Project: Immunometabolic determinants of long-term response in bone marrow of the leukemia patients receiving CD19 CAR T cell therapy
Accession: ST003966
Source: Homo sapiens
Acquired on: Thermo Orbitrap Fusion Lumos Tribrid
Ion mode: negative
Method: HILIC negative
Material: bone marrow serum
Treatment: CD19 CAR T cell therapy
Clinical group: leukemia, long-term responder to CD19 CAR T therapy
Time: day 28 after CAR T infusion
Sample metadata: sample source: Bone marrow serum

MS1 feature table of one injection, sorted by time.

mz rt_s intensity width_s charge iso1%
245.0433 395 2.2e5 14 - -
127.0764 395 1.6e5 3 - -
243.1238 395 1.4e5 4 - -
286.9120 395 1.3e5 6 - -
144.0454 395 1.3e5 8 - -
207.0774 395 1.3e5 5 - -
217.0484 395 1.1e5 2 - -
95.9761 395 9.3e4 3 - -
153.0921 395 8.6e4 3 - -
149.0455 395 8.2e4 3 - -
235.9536 395 7.7e4 8 - -
178.0370 395 7.5e4 3 - -
288.9089 395 7.1e4 3 - -
128.0353 395 6.8e4 11 - -
341.1970 395 6.8e4 2 - -
131.0906 395 1.0e6 6 1 7
131.0349 395 7.2e5 3 - -
271.9630 395 6.6e5 3 - -
212.0904 395 4.7e5 6 1 9
187.0976 395 4.0e5 3 1 11
202.9289 395 2.3e5 2 - -
190.0510 395 1.8e5 5 - -
185.0819 395 1.1e5 4 - -
230.0128 395 9.7e4 3 - -
87.0452 395 7.9e4 4 - -
173.0819 396 3.3e5 3 - -
272.9690 396 2.2e5 3 - -
159.9458 396 7.5e4 3 - -
203.9351 396 7.3e4 2 - -
105.0162 396 5.0e5 2 - -
165.1484 396 2.0e5 6 - -
323.1631 396 8.0e4 3 - -
273.9759 396 7.9e4 3 - -
179.0561 397 2.8e5 4 - -
310.1509 397 6.6e4 3 - -
269.0878 397 9.3e4 10 - -
192.0296 397 8.4e4 16 - -
128.0717 398 1.4e5 6 - -
321.1474 398 1.3e5 4 - -
309.1710 399 7.5e4 26 - -
282.0844 399 8.0e4 9 - -
255.8222 399 7.8e4 5 - -
257.8192 399 7.5e4 5 - -
168.0601 399 6.7e4 4 - -
146.9830 400 1.3e5 13 - -
539.2505 400 2.0e5 4 1 32
176.0928 400 7.6e4 5 - -
145.0142 400 7.5e4 4 - -
213.8798 401 7.4e4 11 - -
199.0585 402 3.5e5 19 - -
156.0527 403 2.9e5 19 - -
171.0275 403 1.8e5 19 - -
182.0320 403 1.6e5 13 - -
168.8362 403 9.0e4 7 - -
357.1093 403 8.3e5 3 1 21
119.0169 403 5.8e5 22 1 4
415.0681 403 1.6e5 3 1 21
170.8332 403 1.4e5 8 - -
72.9931 403 1.0e5 32 - -
313.1196 403 8.6e4 3 - -
439.1127 403 6.8e4 3 - -
130.0510 404 2.7e5 3 - -
328.1515 404 1.1e5 7 - -
157.0870 404 8.6e4 30 - -
116.0099 404 1.7e5 12 - -
88.0405 404 1.2e5 4 - -
212.0904 405 6.2e5 6 1 8
218.0934 405 1.4e5 13 - -
130.0917 405 1.3e5 6 - -
218.1033 405 1.2e5 3 - -
194.9058 405 9.2e5 7 - -
286.9120 405 2.1e5 6 - -
272.8832 405 1.9e5 6 - -
130.0903 405 1.5e5 5 - -
195.9058 405 1.4e5 7 - -
341.9661 405 1.2e5 21 1 18
235.9536 405 1.0e5 7 - -
288.0765 405 1.0e5 5 - -
288.9089 405 9.8e4 7 - -
188.0460 405 7.7e4 6 - -
294.0936 405 7.5e4 6 - -
94.9806 406 1.5e5 25 - -
223.0200 406 7.3e4 9 - -
146.9659 407 5.2e5 7 - -
118.9268 407 1.0e5 4 - -
118.9695 407 8.8e4 14 - -
192.9586 407 7.1e4 8 - -
224.0564 407 6.9e4 12 - -
172.8305 407 7.3e4 8 - -
143.9914 407 6.5e4 7 - -
217.0030 408 5.0e5 11 1 6
116.9724 408 2.5e5 14 - -
232.9247 408 2.4e5 7 - -
171.9469 408 2.1e5 12 - -
236.9529 408 1.9e5 7 - -
327.0836 408 1.8e5 3 - -
96.9762 408 1.8e5 12 - -
151.0513 408 1.1e5 3 - -
196.9019 408 9.3e4 7 - -
254.9611 408 7.7e4 8 - -
217.0483 408 6.7e4 4 - -
172.9579 408 4.8e5 7 - -
196.9943 408 2.5e5 4 - -
98.9719 408 1.9e5 10 - -
112.9891 408 1.5e5 28 - -
154.9474 408 1.2e5 6 - -
108.9019 408 1.1e5 2 - -
112.9902 408 6.7e4 13 - -
87.0200 409 4.8e5 4 - -
132.9463 409 2.5e5 2 - -
269.0879 409 1.8e5 2 - -
202.9389 409 1.3e5 3 - -
182.9886 409 7.1e4 51 - -
221.0307 409 3.9e5 2 - -
181.0718 409 1.5e5 3 - -
103.0403 410 7.7e5 2 - -
210.9626 410 3.2e5 8 - -
228.0643 410 1.7e5 6 - -
157.2615 411 7.0e4 5 - -
142.9752 412 9.8e5 5 1 4
187.0014 412 9.2e5 6 1 6
356.9414 412 1.8e5 5 - -
134.9436 412 9.1e4 15 - -
97.9772 412 7.0e4 5 - -
132.9464 412 2.6e5 12 - -
338.9294 412 1.9e5 5 - -
436.9066 412 1.3e5 4 - -
394.2519 412 1.1e5 5 - -
552.8968 412 1.0e5 4 - -
157.9975 412 7.4e4 5 - -
646.8773 413 5.7e5 4 1 18
454.9194 413 2.1e5 4 1 13
744.8547 413 1.0e5 4 - -
171.0065 413 9.0e4 5 - -
382.9557 413 8.4e4 5 - -
178.2971 413 7.7e4 4 - -
336.9712 413 2.4e5 13 - -
434.9484 413 1.8e5 11 1 12
238.9940 413 1.7e5 16 - -
156.7226 413 7.1e4 4 - -
235.1214 415 7.7e4 9 - -
184.0979 415 5.8e5 3 1 12
138.0131 415 7.0e4 3 - -
221.0307 416 5.6e5 3 - -
283.0798 416 1.6e5 6 1 19
426.8777 416 6.9e4 10 - -
159.9653 416 1.1e5 7 - -
328.9006 416 9.4e4 11 - -
160.0615 417 1.4e5 4 - -
201.0128 417 8.2e4 6 - -
165.0339 417 6.8e4 4 - -
246.0208 418 8.8e5 4 1 7
87.0200 418 7.8e5 4 - -
328.1073 418 1.9e5 4 1 13
248.9953 418 1.7e5 4 - -
335.0510 418 1.4e5 3 - -
221.9763 418 1.3e5 4 - -
276.0313 418 1.0e5 4 1 15
441.9752 418 9.2e4 4 - -
230.0468 418 4.1e5 4 1 7
196.9943 418 3.2e5 11 - -
233.0213 418 1.2e5 4 - -
319.0769 418 7.6e4 3 - -
116.9285 419 8.3e5 4 - -
144.0666 419 1.1e5 5 - -
116.0098 420 7.0e4 4 - -
151.0400 421 1.5e5 22 - -
103.0400 421 9.3e5 9 - -
112.9879 421 2.0e5 20 - -
174.9540 421 9.0e4 11 - -
155.0826 422 1.6e5 5 - -
172.9579 422 6.5e5 15 - -
236.9528 422 2.6e5 6 - -
232.9247 422 2.2e5 8 - -
256.9610 422 8.4e4 8 - -
250.9816 422 8.2e4 7 - -
174.0020 422 7.6e4 8 - -
146.9659 423 2.4e5 7 - -
208.9346 423 1.9e5 6 - -
154.9474 423 1.7e5 16 - -
129.0305 423 1.2e5 7 - -
210.9313 423 1.0e5 6 - -
194.9886 423 8.3e4 15 - -
272.8832 423 6.8e4 5 - -
196.9017 423 6.7e4 5 - -
119.9469 423 6.8e4 11 - -
194.9058 424 3.5e5 6 - -
98.9719 424 2.0e5 11 - -
117.9286 424 2.0e5 14 - -
234.9758 424 1.6e5 17 - -
160.0615 424 1.6e5 5 - -
86.0247 424 7.7e4 8 - -
173.9575 424 6.5e4 11 - -
158.9391 424 1.0e6 17 1 2
96.9762 424 1.8e5 18 - -
159.9392 424 1.1e5 17 - -
114.9340 424 7.3e4 15 - -
99.9258 425 1.0e5 17 - -
217.0482 425 2.6e5 8 1 8
116.0099 425 1.6e5 5 - -
